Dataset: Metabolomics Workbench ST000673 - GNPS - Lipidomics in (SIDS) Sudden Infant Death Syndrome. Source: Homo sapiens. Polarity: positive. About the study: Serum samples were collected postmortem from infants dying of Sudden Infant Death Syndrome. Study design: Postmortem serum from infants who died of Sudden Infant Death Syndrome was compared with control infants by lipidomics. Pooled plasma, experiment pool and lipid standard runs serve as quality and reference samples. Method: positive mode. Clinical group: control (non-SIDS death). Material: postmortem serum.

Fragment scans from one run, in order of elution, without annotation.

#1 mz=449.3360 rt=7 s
59.0636:43 59.0838:1 84.0852:3 282.9399:4 329.1606:3 386.9799:4 449.3378:100

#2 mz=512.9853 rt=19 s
87.0391:15 89.0575:67 111.0364:11 133.0809:87 137.0512:14 177.1066:49 195.1179:23 221.1269:28 239.1420:22 283.1623:19 327.1915:53 328.1882:18 371.2132:34 415.2351:36 419.2094:17 459.2609:30 495.9353:45 495.9522:27 496.2744:38 501.9558:75 503.2833:24 507.2905:100

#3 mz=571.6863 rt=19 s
89.0612:17 133.0852:39 155.0719:7 177.1103:18 221.1385:8 283.1737:6 327.2031:9 371.2287:13 415.2552:16 459.2722:11 476.3015:6 503.3164:8 507.2879:9 547.3344:6 551.2946:5 554.6682:15 554.9944:5 560.3361:44 560.6678:25 566.0078:56 566.3431:41 571.6886:100

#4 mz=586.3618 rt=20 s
89.0614:11 131.0672:5 133.0839:23 175.0944:5 177.1126:13 239.1490:6 243.1238:3 283.1750:6 327.2051:5 371.2173:3 371.2360:7 375.1998:3 459.2877:8 503.3073:7 560.3372:4 569.3288:11 575.0135:29 575.3463:15 580.6888:38 581.0163:19 584.4782:3 586.3604:100

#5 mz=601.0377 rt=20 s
87.0444:5 89.0623:13 131.0697:5 133.0852:24 177.1110:12 195.1167:5 221.1368:9 239.1512:6 283.1662:6 327.2013:14 415.2507:14 459.2736:9 547.3265:5 584.0057:9 584.3561:8 589.6703:11 589.6907:14 590.0182:13 591.3432:5 595.3608:41 595.6955:31 601.0348:100

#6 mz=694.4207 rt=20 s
89.0609:3 133.0861:7 177.1107:4 221.1375:2 239.1479:2 269.1409:1 283.1761:2 287.1500:2 327.1994:3 331.1729:2 371.2280:2 375.2036:2 415.2529:2 419.2298:3 459.2834:2 463.2563:2 655.3835:2 677.3911:20 677.8914:4 685.9069:41 686.4127:8 694.4197:100

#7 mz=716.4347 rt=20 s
89.0611:3 133.0853:7 177.1116:5 221.1367:2 239.1490:2 283.1735:3 287.1499:1 327.2009:3 331.1743:2 371.2272:3 375.1995:2 415.2542:2 419.2260:2 459.2791:2 463.2583:2 507.2765:2 591.3530:1 699.4064:15 699.9075:5 707.9199:41 708.4239:11 716.4337:100

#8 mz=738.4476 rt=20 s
89.0607:3 133.0856:8 177.1114:5 221.1383:1 239.1474:1 283.1747:2 287.1488:1 327.2005:2 331.1734:2 371.2303:2 375.2002:2 415.2547:2 419.2259:1 459.2771:2 463.2608:2 476.3087:1 503.3077:1 721.4186:14 721.9241:4 729.9327:35 730.4331:15 738.4456:100

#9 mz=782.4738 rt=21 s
89.0594:2 133.0854:4 177.1121:3 239.1486:1 265.1633:1 283.1780:1 327.1982:2 371.2299:1 415.2514:1 419.2248:1 503.2991:1 631.3604:1 652.4021:1 654.8938:1 721.4198:1 743.4365:1 751.9478:1 765.4412:9 765.9445:2 773.9564:26 774.4611:9 782.4738:100

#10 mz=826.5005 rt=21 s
89.0612:2 133.0853:4 177.1117:3 221.1360:1 283.1719:1 309.1922:1 327.2011:1 344.2278:1 371.2320:1 375.2043:1 415.2448:1 459.2838:1 503.3106:1 507.2740:1 520.3314:1 551.3078:1 608.3885:1 809.4688:10 809.5306:2 817.9850:15 818.4858:5 826.4968:100

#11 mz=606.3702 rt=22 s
112.8970:19 166.9498:16 177.1084:16 229.1425:24 270.8318:19 278.9041:27 292.8653:18 292.8841:18 294.8695:25 316.9224:12 336.1380:12 457.2755:27 457.2949:14 508.7704:39 523.9186:15 544.2304:11 546.1517:30 567.3314:12 571.3137:15 589.3364:100 589.3914:18 597.8444:16

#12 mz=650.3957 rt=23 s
133.0850:13 136.9391:18 166.9483:19 207.9866:20 218.9402:18 234.9228:14 293.8805:12 316.9189:27 318.9282:18 456.8799:18 501.3175:13 543.1822:11 552.8108:19 552.9185:12 552.9306:13 560.1666:21 562.9510:11 615.3367:52 633.3559:20 633.4255:11 641.8887:24 650.3983:100

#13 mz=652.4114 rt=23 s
112.8959:19 136.9393:16 218.9424:15 234.9179:17 276.9054:18 292.8756:87 300.9471:12 308.8463:13 316.9183:26 332.8944:15 374.8821:13 398.9236:10 456.8835:41 472.8548:54 554.3080:29 554.8588:100 570.8330:20 592.2554:12 619.6729:9 620.0161:9 635.3900:17 652.4141:34

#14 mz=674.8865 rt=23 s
136.9382:53 166.9509:74 218.9438:68 234.9178:74 236.9178:51 296.8716:46 314.9807:59 316.9209:98 330.9538:82 332.8902:62 414.8948:42 416.8888:49 480.9411:42 494.8773:70 494.9655:73 496.9010:45 576.8484:55 576.8982:49 576.9521:50 576.9713:77 592.9378:100 594.8896:42

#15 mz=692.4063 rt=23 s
136.9394:22 218.9424:26 234.9161:37 300.9491:12 316.9194:78 332.8927:29 398.9207:18 414.8970:31 496.9005:73 512.8715:34 528.8430:2 594.8765:100 610.8499:6 692.4142:5

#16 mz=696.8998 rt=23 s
136.9403:41 138.9382:38 218.9433:42 222.9866:32 234.9179:85 236.9174:51 316.9190:79 318.9182:88 332.8922:50 336.8904:33 400.9195:45 414.8971:34 416.8935:33 418.8975:37 498.8913:100 500.8763:39 516.8610:44 517.1155:47 533.0759:45 538.8886:34 596.8805:72 598.8794:99

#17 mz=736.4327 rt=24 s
136.9409:48 234.9153:50 236.9129:48 294.8756:97 316.9190:79 316.9547:41 332.8937:47 334.8853:51 376.9136:49 392.9013:46 414.8954:45 472.8551:39 556.8309:71 556.8514:85 638.3718:43 638.8689:63 639.0236:39 676.3254:40 683.4178:44 701.4191:61 719.4117:45 719.4681:100

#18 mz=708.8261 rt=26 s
136.9409:24 218.9435:16 234.9171:65 316.9203:58 319.1021:7 332.8941:78 346.9259:7 414.8991:56 414.9698:11 415.0475:10 430.8776:14 512.8727:82 528.8359:14 610.8474:94 610.9216:6 611.3401:32 648.7972:6 648.8655:6 649.2911:11 649.3030:6 660.3701:11 708.8347:100

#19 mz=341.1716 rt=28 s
59.0637:2 152.0624:1 160.8988:1 164.0462:1 165.0701:1 176.8740:2 219.1324:1 229.0462:1 243.0173:1 259.0577:1 259.1290:2 323.2360:1 324.2556:1 341.1719:100

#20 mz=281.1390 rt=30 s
69.0351:14 85.0278:6 91.0555:14 107.0877:33 119.0474:7 119.0815:5 129.0510:7 133.0635:20 135.0800:100 145.1059:4 147.0646:19 151.0282:5 193.1185:5 202.0406:7 205.1258:6 221.1175:5 236.9407:4 239.1619:4 263.1917:5 263.2053:14 264.1378:4 264.2089:6

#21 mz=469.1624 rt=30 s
83.0625:4 133.0893:2 216.1859:2 284.1706:4 337.2213:1 371.1764:1 371.1960:2 379.3019:1 409.0733:1 409.1432:2 409.1625:2 409.1745:2 410.1718:4 416.3202:11 433.3304:1 434.2990:2 434.3230:7 451.3541:4 452.1589:2 452.1753:5 452.3291:5 469.1616:100

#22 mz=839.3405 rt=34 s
425.1358:40 453.1668:100 839.3387:14

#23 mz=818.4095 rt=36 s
119.0862:10 135.0808:3 267.1224:2 281.1396:5 387.1809:24 404.2074:13 415.2124:100 432.2387:49 818.4124:28

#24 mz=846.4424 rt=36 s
119.0857:14 135.0806:6 281.1387:13 295.1182:4 397.2019:4 415.2105:100 432.2372:48 846.4401:17

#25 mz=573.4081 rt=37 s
59.0521:2 89.0622:3 124.9980:2 131.1060:1 133.0844:5 145.1261:4 158.1171:2 159.1125:3 159.1387:2 177.1166:3 185.0137:2 189.1447:4 191.1307:2 381.2555:2 415.1997:2 437.2000:3 453.1591:11 513.1779:71 556.4243:4 564.8984:15 565.3934:3 573.4078:100

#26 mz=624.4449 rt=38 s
89.0621:2 119.0877:3 133.0859:3 145.1271:3 147.1015:3 159.1386:3 173.1142:2 189.1471:2 203.1602:2 210.1594:3 219.1590:2 221.1356:3 415.2093:5 432.2365:6 437.1854:4 437.2127:3 438.1922:4 453.1746:2 454.1595:3 615.9263:10 616.4443:2 624.4423:100

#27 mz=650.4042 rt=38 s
119.0848:4 135.0752:1 219.1741:49 236.1365:5 236.2009:1 415.2090:18 432.2364:10 434.2442:1 437.2031:5 438.1996:2 453.1614:3 454.1640:1 615.3862:1 650.4055:100

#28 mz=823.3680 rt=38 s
409.1625:15 415.2082:8 416.2155:11 432.2348:6 433.2416:8 437.1921:100 453.1668:5 823.3711:20

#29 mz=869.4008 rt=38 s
453.1675:41 454.1722:63 455.1691:100

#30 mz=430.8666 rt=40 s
119.0848:17 120.0890:6 129.0532:6 133.0644:100 151.0742:6 177.1261:10 183.1157:7 215.1438:6 269.1868:11 277.2174:7 279.1199:29 297.1351:95 367.2948:24 377.2808:17 395.2931:73 396.1931:9 413.1863:8 413.3005:23 413.3167:9 414.1967:29 414.2166:7 415.2076:15

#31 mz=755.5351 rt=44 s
119.0854:3 120.0892:1 131.1042:1 133.0861:2 145.1218:2 283.1424:1 341.1663:2 341.2094:8 341.2761:2 415.2115:10 416.2156:16 417.2206:16 418.2172:7 432.2427:2 433.2424:3 434.2385:2 435.1747:2 437.1942:39 453.1688:5 454.1523:2 747.0084:2 755.5298:100

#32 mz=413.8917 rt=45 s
102.1249:17 107.0835:20 119.0772:11 119.0865:52 119.9529:7 133.0645:19 134.0636:4 135.0762:8 261.1157:11 263.1154:41 263.1341:34 263.1483:16 397.1914:13 397.2065:100 405.3012:7

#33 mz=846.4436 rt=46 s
119.0859:11 135.0808:4 281.1386:9 295.1180:2 397.2012:3 415.2106:100 432.2379:24 846.4408:11

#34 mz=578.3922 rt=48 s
171.1020:3 229.1438:6 257.1740:4 287.1857:7 315.2162:9 399.2398:2 427.2697:3 457.2914:4 485.3120:20 543.3522:100 561.3915:4 578.3919:43

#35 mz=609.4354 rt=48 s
59.0531:2 89.0628:1 101.0970:2 133.0885:2 145.1210:3 147.0990:3 159.1357:2 177.1071:1 189.1514:3 191.1263:1 194.1236:1 203.1611:4 205.1403:1 217.1649:1 249.1687:2 293.1930:2 380.7632:2 437.1977:7 444.3262:2 556.4498:2 600.9217:13 609.4334:100

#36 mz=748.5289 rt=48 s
159.1382:3 171.1029:3 229.1452:9 257.1746:6 333.2327:3 334.1964:3 334.2960:4 343.2473:8 415.2083:10 427.2714:8 437.1972:5 438.1943:8 457.2793:14 485.3179:6 513.3378:12 513.3557:3 543.3527:8 627.3655:4 655.4070:7 713.4442:100 731.4463:14 740.0108:4

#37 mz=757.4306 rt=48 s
343.2251:13 437.1936:100 757.4257:11

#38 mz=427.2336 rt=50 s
59.0637:20 159.1434:1 160.1340:1 173.1440:2 365.2097:10 365.2287:1 367.2312:3 391.3096:4 410.2467:1 410.3179:3 410.3410:2 427.2372:100

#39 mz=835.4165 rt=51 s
287.1499:3 419.1843:2 420.1918:3 421.2167:100 437.1947:43 453.1674:2 515.2002:3 775.4177:2 835.4153:47

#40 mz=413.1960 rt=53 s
69.0311:6 111.0491:7 119.0851:14 128.9540:6 129.0502:6 133.0659:100 135.0827:19 189.0162:9 263.1314:26 279.1212:80 301.1433:42 326.2849:6 338.2326:9 395.1798:12 396.2569:20 413.1902:99

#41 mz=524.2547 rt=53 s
331.1295:12 377.0887:5 387.1942:8 395.1020:19 433.1567:8 451.1635:100 507.2272:8 524.2547:16

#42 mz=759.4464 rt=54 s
343.2272:3 344.2308:5 345.2401:26 399.1896:3 416.2153:2 437.1929:100 438.1937:11 438.2202:2 439.2021:4 759.4440:16

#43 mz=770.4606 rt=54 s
119.0877:3 251.1304:9 283.1702:20 339.2330:100 385.2052:4 415.2074:10 616.1779:3 735.4813:3 770.4618:99

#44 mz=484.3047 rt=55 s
59.0528:2 88.0762:1 88.1134:24 100.1133:10 133.0653:3 159.1374:2 173.1523:2 217.1817:2 251.1285:5 291.2271:1 331.2592:2 333.2729:1 371.3283:2 385.3493:2 389.3434:5 395.3304:3 403.3583:25 413.3411:20 431.3524:38 449.3610:27 467.3692:42 484.3054:100

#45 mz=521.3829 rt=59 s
88.1121:3 89.0632:4 101.0955:2 131.1091:3 133.0813:4 145.1223:4 147.1016:3 159.1411:3 161.1128:2 203.1700:2 217.0996:4 337.2339:5 347.3063:3 448.1700:5 459.1766:7 485.3850:3 486.3334:3 486.3622:2 504.2327:22 504.2502:9 512.8732:29 521.3863:100

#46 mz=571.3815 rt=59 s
125.0990:2 153.1007:1 171.1035:3 211.1345:3 229.1437:2 239.1560:1 257.1774:6 297.2073:4 343.2473:2 409.2507:1 409.2624:2 427.2675:6 437.2103:2 467.3022:3 485.3077:12 509.3199:1 511.2711:1 513.3475:14 536.4022:3 553.3669:1 554.4103:3 571.3848:100

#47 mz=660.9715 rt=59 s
59.0621:1 89.0626:3 115.1156:1 133.0877:3 134.0840:1 147.1028:2 159.1385:2 177.1148:2 205.1436:4 217.1854:4 335.1326:1 381.2420:2 536.9363:1 616.1672:12 660.9750:100

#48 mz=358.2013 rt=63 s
91.0540:9 149.0213:18 152.0547:5 165.0737:2 166.0871:2 173.1368:4 205.0853:11 228.0935:2 229.0396:5 239.1336:2 247.0556:5 256.9629:17 265.0645:3 285.1185:3 309.2329:5 313.1378:30 323.2437:2 341.0938:89 341.1867:5 341.2299:4 341.2652:3 358.1998:100

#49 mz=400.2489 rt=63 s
88.0769:10 88.1130:100 119.0877:4 133.0652:19 159.1164:4 187.1101:9 233.1164:21 249.1092:3 299.1569:2 337.1809:9 383.1859:4 400.2478:46

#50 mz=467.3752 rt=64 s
69.0722:5 133.1000:7 199.1542:6 246.1576:14 265.2150:7 287.2004:5 291.2371:10 337.2362:38 347.1346:8 347.1425:14 389.3380:19 403.3443:10 403.3603:15 403.3748:19 407.1502:9 407.2057:12 407.2300:18 413.3375:55 414.3041:9 431.3507:97 432.3156:40 449.3624:100

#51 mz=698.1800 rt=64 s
420.1889:3 521.1386:13 594.1697:18 638.1570:100 656.1627:9 698.1774:43

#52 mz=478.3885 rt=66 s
88.0750:7 88.1134:66 145.1202:3 156.1384:3 279.1658:2 297.0816:4 301.1471:3 420.1960:5 433.1812:2 437.1863:5 437.2030:11 443.2384:2 443.3068:6 443.3295:9 443.3543:2 460.2847:4 461.2762:2 461.3302:6 469.8589:20 478.3822:100

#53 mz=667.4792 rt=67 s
59.0508:2 89.0627:2 101.0962:2 103.0792:1 133.0836:1 159.1384:4 173.1559:1 189.1440:1 191.1280:3 389.1610:1 451.3187:2 541.3877:2 553.4271:2 563.2927:3 570.4548:18 607.2942:2 614.1761:2 614.4489:2 650.4261:4 658.9694:6 659.4655:2 667.4766:100

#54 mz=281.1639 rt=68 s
57.0739:7 85.0727:2 121.0283:3 122.0315:5 123.0315:3 149.0231:60 150.0264:80 151.0278:100 198.0872:3 205.0880:3 206.0904:4 207.0909:12 224.1049:2 225.0986:4 245.2285:2 281.1653:43

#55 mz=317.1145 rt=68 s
86.1002:2 88.1103:1 95.0841:2 109.1053:1 122.1087:1 151.1203:2 236.2474:1 240.2471:4 246.2357:3 256.9565:3 256.9705:1 264.2405:3 282.2481:19 300.2614:4 300.2783:2 317.1141:100

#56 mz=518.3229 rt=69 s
104.1092:2 119.0847:5 124.9994:1 133.0860:1 184.0730:13 239.1501:1 240.1389:1 263.1358:1 279.1565:1 293.1354:1 415.2092:7 421.3510:7 427.2074:3 438.3785:8 459.2232:1 469.2522:5 469.2690:1 483.3299:1 483.3423:1 500.3104:6 500.3806:1 518.3204:100

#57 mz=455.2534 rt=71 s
59.0632:39 119.0886:7 159.1429:2 217.1887:4 297.1791:3 374.3054:4 377.3385:5 391.3222:3 391.3557:1 395.1637:4 395.3477:10 395.3682:4 397.2145:8 401.3422:13 413.2568:6 414.2697:26 419.3447:13 438.3360:8 438.3626:1 446.8291:19 446.8615:4 455.2529:100

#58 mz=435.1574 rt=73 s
81.0723:3 312.8628:4 352.1973:6 375.1812:6 375.2481:8 418.2442:2 418.3077:7 418.3539:17 435.1587:100

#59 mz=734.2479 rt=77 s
557.1582:3 594.1763:3 616.1763:100 638.1552:11 674.2280:13 734.2554:4

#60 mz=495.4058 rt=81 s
104.1046:3 133.1033:3 175.1066:2 184.0748:14 185.0759:12 327.1194:3 413.2662:10 415.3293:3 431.3876:9 441.3723:10 453.1556:13 454.1586:100 459.3802:16 460.3452:4 477.3118:18 477.3917:15 478.1236:4 478.1431:4 495.3989:16

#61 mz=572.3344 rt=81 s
88.1149:2 124.9975:1 184.0728:45 295.2262:2 555.4178:2 572.3331:100

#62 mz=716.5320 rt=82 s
89.0625:1 100.1133:5 483.2484:11 542.3188:55 543.3322:2 543.3631:1 544.3191:2 561.4106:2 616.1721:8 617.1663:6 617.1865:5 656.2729:3 681.4487:2 716.5265:100

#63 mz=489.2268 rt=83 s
59.0633:24 105.0680:2 120.0913:3 195.1201:1 303.2288:2 322.2436:1 389.2570:2 392.3457:10 409.3595:4 416.2107:2 416.2299:1 418.3706:4 418.3828:3 429.1424:2 431.1768:4 436.3890:6 471.3579:2 472.2752:4 472.2945:13 472.3307:3 472.3859:3 489.2272:100
